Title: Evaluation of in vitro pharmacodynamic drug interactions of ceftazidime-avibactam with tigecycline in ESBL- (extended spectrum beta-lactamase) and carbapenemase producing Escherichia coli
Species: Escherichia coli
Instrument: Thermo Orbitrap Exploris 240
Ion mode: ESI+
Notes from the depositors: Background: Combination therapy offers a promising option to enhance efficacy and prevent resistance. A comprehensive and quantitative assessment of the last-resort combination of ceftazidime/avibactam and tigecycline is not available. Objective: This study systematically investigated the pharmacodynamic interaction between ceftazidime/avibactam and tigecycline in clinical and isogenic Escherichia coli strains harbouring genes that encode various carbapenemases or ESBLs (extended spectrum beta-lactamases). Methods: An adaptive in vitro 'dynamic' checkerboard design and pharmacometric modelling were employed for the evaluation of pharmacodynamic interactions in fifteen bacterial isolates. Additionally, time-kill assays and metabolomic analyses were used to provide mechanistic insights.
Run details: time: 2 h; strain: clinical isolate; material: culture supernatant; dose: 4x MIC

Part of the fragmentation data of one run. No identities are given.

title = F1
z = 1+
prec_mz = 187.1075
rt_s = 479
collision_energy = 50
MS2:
70.0650 [100]
187.1074 [3]

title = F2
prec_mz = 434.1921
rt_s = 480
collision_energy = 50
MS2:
84.0807 [100]
120.0808 [36]
399.7621 [27]
110.9830 [26]
198.0915 [26]

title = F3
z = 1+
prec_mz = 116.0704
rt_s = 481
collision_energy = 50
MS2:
70.0650 [100]
116.0705 [22]

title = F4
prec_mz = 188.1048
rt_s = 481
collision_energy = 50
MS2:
70.0650 [100]
71.0683 [86]

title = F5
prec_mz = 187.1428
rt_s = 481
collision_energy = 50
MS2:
70.0650 [100]

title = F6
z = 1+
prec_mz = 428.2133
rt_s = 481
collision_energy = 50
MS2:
70.0650 [100]
86.0963 [50]
182.1179 [47]
72.0808 [42]
204.9475 [31]
310.7105 [29]
162.9695 [27]

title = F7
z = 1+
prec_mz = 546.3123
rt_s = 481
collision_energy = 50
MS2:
228.4089 [100]
228.4395 [40]
390.9578 [20]
126.4424 [19]
66.8056 [18]
366.0096 [18]
80.7594 [16]
81.7999 [15]

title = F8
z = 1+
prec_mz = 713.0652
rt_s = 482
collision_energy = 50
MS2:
228.4313 [100]
228.3992 [61]
317.2013 [22]
259.7064 [21]
475.2957 [19]
79.6235 [18]

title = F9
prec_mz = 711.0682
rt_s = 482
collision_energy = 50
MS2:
228.4199 [100]
228.3717 [29]
228.4745 [22]
689.6086 [15]
228.3237 [14]
571.9130 [13]
526.8718 [12]
77.7937 [12]
340.5105 [11]

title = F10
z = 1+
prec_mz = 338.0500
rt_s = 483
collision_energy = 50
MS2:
228.4175 [100]
50.4321 [11]
228.9083 [11]
58.3644 [11]
74.7601 [11]
86.3372 [10]
63.8577 [9]
50.4481 [9]
54.8319 [9]

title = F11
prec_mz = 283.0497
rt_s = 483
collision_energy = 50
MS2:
228.4057 [100]
228.4366 [26]
77.3022 [18]
210.2351 [18]
96.0802 [18]
56.5161 [17]
95.0125 [17]
94.3163 [16]

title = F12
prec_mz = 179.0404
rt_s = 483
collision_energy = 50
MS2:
56.2103 [100]
57.6464 [98]
81.6756 [96]
143.9933 [92]

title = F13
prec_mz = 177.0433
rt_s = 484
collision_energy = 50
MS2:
46.1790 [100]
42.9960 [94]
66.2579 [93]
125.2371 [83]
42.1070 [74]

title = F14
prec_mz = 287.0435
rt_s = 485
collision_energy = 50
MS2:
228.4172 [100]
142.0859 [42]
70.0651 [40]
53.7541 [19]

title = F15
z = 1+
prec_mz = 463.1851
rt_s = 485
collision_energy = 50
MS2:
228.3993 [100]
70.0649 [78]
228.4451 [67]
61.5554 [38]
57.8418 [34]
212.6899 [33]
110.9178 [31]

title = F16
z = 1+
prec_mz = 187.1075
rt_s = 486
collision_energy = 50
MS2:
70.0650 [100]
187.1076 [4]

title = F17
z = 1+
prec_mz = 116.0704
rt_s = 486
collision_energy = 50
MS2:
70.0650 [100]
116.0705 [21]

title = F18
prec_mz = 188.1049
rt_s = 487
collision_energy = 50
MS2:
70.0650 [100]
71.0683 [88]

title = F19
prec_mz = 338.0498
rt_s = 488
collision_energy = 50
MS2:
84.0809 [100]
70.0652 [78]
86.0964 [58]
56.0502 [34]

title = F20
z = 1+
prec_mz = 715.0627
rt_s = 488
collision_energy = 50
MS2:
228.4167 [100]
97.3991 [12]
76.0897 [12]
182.3858 [12]
186.9950 [11]
97.3913 [10]

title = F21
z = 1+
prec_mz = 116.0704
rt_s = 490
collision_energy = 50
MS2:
70.0650 [100]
116.0705 [22]

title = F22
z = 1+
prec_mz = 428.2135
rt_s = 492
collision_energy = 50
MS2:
228.4066 [100]
80.9476 [43]
228.4386 [27]
70.0650 [17]
93.5415 [8]
55.5007 [7]
201.7146 [6]

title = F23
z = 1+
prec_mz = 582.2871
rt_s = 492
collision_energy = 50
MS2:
228.4043 [100]
228.4366 [59]
70.0651 [19]
199.9868 [11]
196.4688 [11]
63.3493 [9]
67.0179 [9]
68.7736 [8]

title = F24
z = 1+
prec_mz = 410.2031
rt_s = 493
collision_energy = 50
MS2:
228.4065 [100]
80.9480 [37]
228.4384 [33]
174.0144 [17]
92.7302 [15]
184.5648 [15]
111.7990 [15]
92.3242 [15]
81.8793 [15]
85.1339 [15]
88.7837 [13]

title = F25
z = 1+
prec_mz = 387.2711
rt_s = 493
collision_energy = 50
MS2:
319.1731 [100]
327.0903 [92]
70.0652 [71]
62.9817 [70]
309.0813 [39]
61.9776 [27]

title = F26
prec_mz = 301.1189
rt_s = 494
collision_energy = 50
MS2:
233.0872 [100]
164.9193 [95]
301.1144 [90]
62.9817 [54]
184.9800 [50]
283.1044 [25]
80.9476 [20]
175.0172 [20]
190.9258 [17]

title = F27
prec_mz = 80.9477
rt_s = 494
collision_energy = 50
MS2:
80.9477 [100]
69.1363 [1]

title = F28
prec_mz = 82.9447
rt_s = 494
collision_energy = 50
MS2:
82.9448 [100]
52.8516 [3]
79.3374 [2]
76.1997 [2]

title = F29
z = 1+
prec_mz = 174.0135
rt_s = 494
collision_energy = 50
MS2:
174.0140 [100]
55.4694 [11]

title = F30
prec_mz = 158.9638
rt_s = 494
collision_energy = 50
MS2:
90.9765 [100]

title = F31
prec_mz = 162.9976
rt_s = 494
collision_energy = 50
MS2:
62.9816 [100]
162.9988 [13]
50.4218 [10]
44.9932 [9]
151.4000 [9]
100.8166 [9]
89.5235 [8]

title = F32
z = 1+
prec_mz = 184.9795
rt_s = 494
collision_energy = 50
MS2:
62.9816 [100]
184.9796 [88]
134.5240 [21]
116.9945 [21]
52.1955 [19]

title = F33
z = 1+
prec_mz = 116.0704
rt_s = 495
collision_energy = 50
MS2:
70.0650 [100]
116.0704 [20]

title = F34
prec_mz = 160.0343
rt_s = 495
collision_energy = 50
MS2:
160.0343 [100]
90.9767 [10]
117.0763 [6]
45.2724 [5]
58.4711 [5]
83.2230 [4]

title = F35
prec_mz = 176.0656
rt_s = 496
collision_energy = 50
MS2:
176.0656 [100]
112.0751 [14]
40.1472 [13]
41.0272 [12]
67.2000 [12]
93.4102 [12]

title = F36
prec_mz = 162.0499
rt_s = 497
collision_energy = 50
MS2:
162.0508 [100]
108.6517 [24]
52.1660 [23]
44.6397 [21]
47.7389 [19]
43.2115 [18]
57.0495 [17]
78.5956 [16]

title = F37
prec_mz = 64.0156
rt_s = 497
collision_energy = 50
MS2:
64.0156 [100]
55.2797 [98]
56.1295 [96]
46.0770 [95]

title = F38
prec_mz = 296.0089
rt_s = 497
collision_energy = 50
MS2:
160.0343 [100]
228.4175 [65]
95.7971 [3]

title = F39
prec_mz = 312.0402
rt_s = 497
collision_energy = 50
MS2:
176.0657 [100]
228.4286 [12]
228.3968 [11]
228.4433 [8]
90.0765 [7]
52.5124 [7]
127.6675 [6]
85.0261 [6]
128.6588 [6]
228.3792 [6]
57.3352 [6]

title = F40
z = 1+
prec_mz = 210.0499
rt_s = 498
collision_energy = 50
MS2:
210.0503 [100]
56.6245 [20]
98.9710 [18]
76.2730 [17]
122.9334 [17]
61.8344 [16]
63.6636 [16]

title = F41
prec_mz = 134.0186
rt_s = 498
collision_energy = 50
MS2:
134.0189 [100]
111.0422 [39]
78.0194 [34]
60.1906 [31]
77.6137 [31]
94.4440 [30]

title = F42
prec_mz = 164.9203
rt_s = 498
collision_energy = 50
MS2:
95.0492 [100]
164.9202 [81]
123.0439 [72]
119.0489 [40]

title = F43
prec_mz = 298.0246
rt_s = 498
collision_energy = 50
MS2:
162.0500 [100]
228.4168 [44]
295.5724 [8]
277.1876 [8]
129.8356 [7]
59.6982 [7]
76.7987 [7]
127.4066 [7]

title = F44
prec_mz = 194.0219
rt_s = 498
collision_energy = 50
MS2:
194.0214 [100]
105.0699 [59]
65.9893 [41]
87.9591 [39]

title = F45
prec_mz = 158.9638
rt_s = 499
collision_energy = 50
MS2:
90.9765 [100]

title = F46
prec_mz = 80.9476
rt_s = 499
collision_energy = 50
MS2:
80.9477 [100]
42.5122 [1]
51.5283 [1]
47.6353 [1]
49.3162 [1]

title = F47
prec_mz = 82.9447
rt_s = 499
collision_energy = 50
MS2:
82.9448 [100]
70.0556 [3]
81.0329 [3]

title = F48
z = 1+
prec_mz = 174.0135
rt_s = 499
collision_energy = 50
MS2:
174.0141 [100]
70.0651 [99]
55.9800 [67]
142.1858 [64]
120.1173 [60]

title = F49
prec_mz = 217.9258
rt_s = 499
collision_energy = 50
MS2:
80.9477 [100]
90.9768 [13]
126.4970 [12]
103.0562 [11]

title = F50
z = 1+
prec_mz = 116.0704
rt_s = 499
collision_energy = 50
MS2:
70.0650 [100]
116.0705 [24]

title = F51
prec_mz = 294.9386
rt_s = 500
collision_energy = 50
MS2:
90.9763 [100]
228.4171 [91]
200.7438 [19]
168.2746 [17]
171.9470 [17]
120.8298 [16]

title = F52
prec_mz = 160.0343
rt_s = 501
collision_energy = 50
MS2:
160.0342 [100]
90.9762 [8]
55.6860 [7]
69.2756 [7]
46.5041 [7]
67.5799 [7]
69.6631 [6]
67.8412 [6]

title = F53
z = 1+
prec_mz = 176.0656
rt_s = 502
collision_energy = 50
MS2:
176.0659 [100]
57.8099 [34]
51.2100 [32]
42.0426 [31]
61.7056 [29]
101.2710 [28]
88.2419 [28]
53.5421 [27]

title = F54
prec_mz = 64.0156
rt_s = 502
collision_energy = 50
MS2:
47.3732 [100]
64.0155 [98]
48.1845 [90]
47.1981 [85]
40.1685 [76]

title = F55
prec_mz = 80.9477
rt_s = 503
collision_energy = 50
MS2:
80.9477 [100]
64.0956 [1]

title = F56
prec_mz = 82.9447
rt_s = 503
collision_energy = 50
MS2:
82.9447 [100]
42.0337 [2]
41.4776 [1]
52.1236 [1]
69.3294 [1]
60.5283 [1]

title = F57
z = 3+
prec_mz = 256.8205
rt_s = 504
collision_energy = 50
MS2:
80.9477 [100]
228.4175 [30]
82.9448 [29]
98.0964 [11]
98.0601 [9]
138.9064 [4]

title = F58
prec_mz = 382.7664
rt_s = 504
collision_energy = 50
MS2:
80.9478 [100]
82.9449 [19]
198.8630 [5]
117.0855 [3]

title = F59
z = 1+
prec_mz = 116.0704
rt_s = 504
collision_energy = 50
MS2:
70.0650 [100]
116.0705 [23]

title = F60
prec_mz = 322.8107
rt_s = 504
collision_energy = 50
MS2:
80.9477 [100]
228.4171 [99]
175.2675 [13]
100.4479 [12]
59.2210 [11]
263.0970 [11]
300.7216 [10]
75.1835 [10]
55.1148 [9]
122.5753 [9]
135.7914 [8]
116.6062 [8]
